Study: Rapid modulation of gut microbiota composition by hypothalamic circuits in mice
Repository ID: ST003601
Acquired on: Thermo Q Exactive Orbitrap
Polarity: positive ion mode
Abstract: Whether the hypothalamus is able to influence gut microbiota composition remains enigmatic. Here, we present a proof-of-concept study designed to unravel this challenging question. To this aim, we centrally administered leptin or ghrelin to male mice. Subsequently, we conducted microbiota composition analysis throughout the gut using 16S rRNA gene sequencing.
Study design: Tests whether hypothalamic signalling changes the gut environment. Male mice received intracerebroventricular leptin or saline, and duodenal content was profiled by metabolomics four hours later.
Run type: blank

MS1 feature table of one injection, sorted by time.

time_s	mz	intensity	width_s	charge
1926	610.5399	1.4e4	29	-
1929	81.0427	1.1e5	16	-
1929	82.0526	7.0e4	23	-
1929	152.0705	6.9e4	164	-
1929	185.0920	2.0e4	39	-
1929	183.1127	1.6e4	29	-
1932	108.0574	8.7e4	391	-
1932	123.0996	4.6e4	55	-
1932	300.2893	2.5e4	23	-
1932	134.1061	2.2e4	78	-
1932	177.1021	2.1e4	48	-
1932	157.1699	1.8e4	45	-
1932	227.9563	1.6e4	29	-
1932	114.0989	1.5e4	52	-
1932	137.1073	1.4e4	35	-
1935	257.0991	2.5e4	42	-
1935	92.0592	2.0e4	29	-
1948	137.0508	2.0e4	29	-
1952	426.3209	2.3e4	20	-
1952	144.9762	2.2e4	65	-
1952	133.0793	1.7e4	29	-
1952	211.1076	1.5e4	45	-
1955	82.0526	7.4e4	20	-
1958	60.0447	3.2e5	29	-
1958	388.3049	1.7e4	62	-
1958	146.0923	1.7e4	23	-
1958	338.2532	1.5e4	32	-
1961	60.0810	2.7e5	13	-
1961	159.1127	1.7e4	26	-
1961	202.1225	1.4e4	20	-
